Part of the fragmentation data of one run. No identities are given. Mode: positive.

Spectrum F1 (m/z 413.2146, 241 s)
ms2 <- data.frame(mz = c(413.2174, 175.1118, 377.2201, 397.2056, 392.1292, 79.0521, 171.0930, 128.1161, 83.0863, 373.0886),
  intensity = c(1.00, 0.34, 0.26, 0.25, 0.25, 0.24, 0.24, 0.24, 0.21, 0.21))

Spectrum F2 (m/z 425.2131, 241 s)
ms2 <- data.frame(mz = c(425.2133, 125.0986, 281.1204, 423.1978, 405.2755, 173.0598, 227.0756, 235.1262, 169.0869, 423.2394),
  intensity = c(1.00, 0.32, 0.31, 0.29, 0.28, 0.27, 0.26, 0.26, 0.25, 0.25))

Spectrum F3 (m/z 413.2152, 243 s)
ms2 <- data.frame(mz = c(413.2154, 99.0425, 218.1952, 97.0269, 216.1562, 377.2333, 233.1550, 181.0907, 233.0883, 369.0982),
  intensity = c(1.00, 0.47, 0.29, 0.28, 0.28, 0.27, 0.26, 0.26, 0.26, 0.25))

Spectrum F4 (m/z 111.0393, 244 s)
ms2 <- data.frame(mz = c(99.0111, 100.0302, 96.0104, 98.0183, 81.9360),
  intensity = c(1.00, 0.49, 0.37, 0.34, 0.20))

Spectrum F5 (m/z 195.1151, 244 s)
ms2 <- data.frame(mz = c(195.1150, 153.0715, 133.0845, 161.9238, 151.0530, 139.0537, 125.0363, 133.0409, 120.0892, 168.0751),
  intensity = c(1.00, 0.23, 0.13, 0.11, 0.09, 0.09, 0.09, 0.09, 0.08, 0.07))

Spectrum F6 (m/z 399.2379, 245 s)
ms2 <- data.frame(mz = c(399.2353, 155.1088, 383.2014, 363.2629, 111.0823, 167.1075, 287.1724, 95.0883, 115.0626, 123.0857),
  intensity = c(1.00, 0.38, 0.28, 0.27, 0.26, 0.26, 0.26, 0.25, 0.25, 0.25))

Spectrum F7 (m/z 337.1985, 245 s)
ms2 <- data.frame(mz = c(337.1984, 234.9770, 107.0856, 307.1042, 134.0932, 180.0890, 277.1880, 275.1694, 285.2285, 155.1088),
  intensity = c(1.00, 0.29, 0.25, 0.24, 0.22, 0.20, 0.20, 0.20, 0.19, 0.18))

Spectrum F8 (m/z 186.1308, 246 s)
ms2 <- data.frame(mz = c(163.1147, 181.1229, 145.1049, 127.0944, 143.9981, 176.0726, 123.1188, 135.0849, 164.9073, 162.9525),
  intensity = c(1.00, 0.33, 0.29, 0.23, 0.22, 0.22, 0.21, 0.21, 0.21, 0.20))

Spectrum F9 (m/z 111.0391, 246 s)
ms2 <- data.frame(mz = c(99.0129, 96.0103, 88.0267, 99.8633, 98.0676),
  intensity = c(1.00, 0.70, 0.49, 0.15, 0.09))

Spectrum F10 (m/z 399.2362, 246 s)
ms2 <- data.frame(mz = c(399.2388, 108.0629, 127.1056, 323.1910, 125.0977, 317.2148, 245.1252, 279.2327, 121.0694, 235.0928),
  intensity = c(1.00, 0.34, 0.34, 0.28, 0.26, 0.24, 0.23, 0.23, 0.22, 0.22))

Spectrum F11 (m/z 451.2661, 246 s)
ms2 <- data.frame(mz = c(451.2660, 449.2501, 393.2171, 234.1275, 141.0930, 335.1823, 193.1165, 233.1127, 352.2201, 377.1971),
  intensity = c(1.00, 0.98, 0.52, 0.43, 0.42, 0.40, 0.38, 0.36, 0.36, 0.36))

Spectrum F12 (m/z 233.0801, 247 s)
ms2 <- data.frame(mz = c(233.0804, 147.0822, 215.1083, 192.0764, 97.0642, 190.1225, 153.0853, 169.0818, 175.0742, 111.0446),
  intensity = c(1.00, 0.46, 0.45, 0.43, 0.42, 0.40, 0.35, 0.35, 0.34, 0.32))

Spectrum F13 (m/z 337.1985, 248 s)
ms2 <- data.frame(mz = c(337.1981, 335.1735, 209.1209, 166.0708, 123.1209, 151.0749, 245.1095, 118.8528, 149.0997, 167.0689),
  intensity = c(1.00, 0.51, 0.33, 0.30, 0.26, 0.25, 0.25, 0.24, 0.23, 0.23))

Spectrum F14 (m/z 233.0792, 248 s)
ms2 <- data.frame(mz = c(233.0807, 213.1011, 192.0157, 215.1286, 123.0901, 155.0667, 173.1357, 226.0732, 229.0782, 169.9462),
  intensity = c(1.00, 0.50, 0.45, 0.45, 0.41, 0.38, 0.38, 0.33, 0.33, 0.30))

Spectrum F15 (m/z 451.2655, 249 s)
ms2 <- data.frame(mz = c(451.2681, 449.2469, 189.1137, 173.0951, 431.2555, 393.2262, 283.1606, 345.7137, 97.1033, 236.1363),
  intensity = c(1.00, 0.56, 0.44, 0.34, 0.34, 0.33, 0.32, 0.30, 0.30, 0.29))

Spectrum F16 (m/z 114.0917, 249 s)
ms2 <- data.frame(mz = c(114.0900, 81.7436),
  intensity = c(1.00, 0.08))

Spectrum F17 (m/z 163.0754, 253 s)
ms2 <- data.frame(mz = c(163.0773, 105.0333, 138.9875, 144.9993, 84.9558, 144.0005, 131.0558),
  intensity = c(1.00, 0.58, 0.34, 0.30, 0.20, 0.19, 0.18))

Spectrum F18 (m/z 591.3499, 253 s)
ms2 <- data.frame(mz = c(278.1891, 379.1843, 351.1266, 97.0642, 233.1263, 209.1296, 351.1836, 403.6925, 562.2573, 573.3989),
  intensity = c(1.00, 0.33, 0.21, 0.20, 0.20, 0.20, 0.19, 0.18, 0.18, 0.18))

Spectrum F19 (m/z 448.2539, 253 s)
ms2 <- data.frame(mz = c(125.0955, 414.2375, 227.1272, 395.2534, 413.2199, 261.1143, 433.2599, 375.2548, 297.1416, 217.1277),
  intensity = c(1.00, 0.80, 0.78, 0.76, 0.74, 0.65, 0.65, 0.64, 0.63, 0.60))

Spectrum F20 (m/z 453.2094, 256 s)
ms2 <- data.frame(mz = c(451.2677, 433.2623, 175.1216, 384.4555, 329.1833, 148.1280, 195.1028, 293.2070, 403.2413, 369.2321),
  intensity = c(1.00, 0.55, 0.47, 0.46, 0.44, 0.40, 0.39, 0.38, 0.38, 0.38))

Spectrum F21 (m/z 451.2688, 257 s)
ms2 <- data.frame(mz = c(451.2661, 449.2422, 360.0530, 333.1770, 429.1985, 213.1475, 424.1559, 433.2543, 221.1209, 151.0737),
  intensity = c(1.00, 0.42, 0.31, 0.29, 0.29, 0.29, 0.28, 0.28, 0.27, 0.25))

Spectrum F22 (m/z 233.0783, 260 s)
ms2 <- data.frame(mz = c(233.0760, 183.0838, 109.1089, 151.1506, 139.1069, 171.0961, 93.0656),
  intensity = c(1.00, 0.38, 0.36, 0.34, 0.32, 0.30, 0.29))

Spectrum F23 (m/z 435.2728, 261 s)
ms2 <- data.frame(mz = c(435.2699, 257.0027, 433.2561, 375.0111, 97.0720, 156.0883, 177.1319, 211.1324, 228.1194, 141.0717),
  intensity = c(1.00, 0.22, 0.21, 0.20, 0.19, 0.18, 0.18, 0.18, 0.17, 0.17))

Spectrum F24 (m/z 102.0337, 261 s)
ms2 <- data.frame(mz = c(88.0230, 99.5290, 97.0289, 90.5249, 81.5191),
  intensity = c(1.00, 0.77, 0.39, 0.27, 0.13))

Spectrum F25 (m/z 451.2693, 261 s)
ms2 <- data.frame(mz = c(451.2643, 449.2544, 155.0642, 391.2205, 249.1755, 123.0438, 191.1490, 305.1970, 309.1713, 201.0306),
  intensity = c(1.00, 0.75, 0.46, 0.41, 0.41, 0.39, 0.39, 0.39, 0.38, 0.37))

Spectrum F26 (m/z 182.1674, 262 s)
ms2 <- data.frame(mz = c(156.1429, 165.1415, 157.9790, 170.0888, 159.9667, 165.0094, 159.9872, 97.9672, 182.1704, 179.0579),
  intensity = c(1.00, 0.94, 0.55, 0.52, 0.46, 0.45, 0.44, 0.43, 0.35, 0.34))

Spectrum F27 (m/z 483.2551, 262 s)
ms2 <- data.frame(mz = c(483.2582, 137.0597, 251.1248, 481.2385, 123.0446, 234.1609, 239.0873, 259.1327, 141.0976, 167.0663),
  intensity = c(1.00, 0.86, 0.66, 0.58, 0.57, 0.50, 0.47, 0.39, 0.39, 0.39))

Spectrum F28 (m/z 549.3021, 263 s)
ms2 <- data.frame(mz = c(547.3077, 549.3096, 297.1209, 184.1047, 361.2007, 415.1764, 267.1558, 497.2908, 511.3217, 248.1034),
  intensity = c(1.00, 0.66, 0.59, 0.51, 0.50, 0.50, 0.49, 0.49, 0.49, 0.47))

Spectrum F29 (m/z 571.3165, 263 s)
ms2 <- data.frame(mz = c(371.2148, 372.2113, 227.1266, 301.1678, 123.0460, 213.0866, 470.2842, 540.9999, 539.4935, 225.1535),
  intensity = c(1.00, 0.96, 0.90, 0.59, 0.59, 0.59, 0.59, 0.58, 0.57, 0.56))

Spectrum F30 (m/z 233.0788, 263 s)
ms2 <- data.frame(mz = c(233.0777, 121.8647, 174.1049, 197.1150, 108.0215, 210.1053, 171.0650, 217.1072, 193.0833, 220.1111),
  intensity = c(1.00, 0.47, 0.33, 0.31, 0.30, 0.29, 0.25, 0.24, 0.23, 0.21))

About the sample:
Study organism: Homo sapiens
Acquired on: maXis
Preparation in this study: Skin swabs extracted and analysed by untargeted LC-MS/MS on a maXis QTOF instrument.
Title: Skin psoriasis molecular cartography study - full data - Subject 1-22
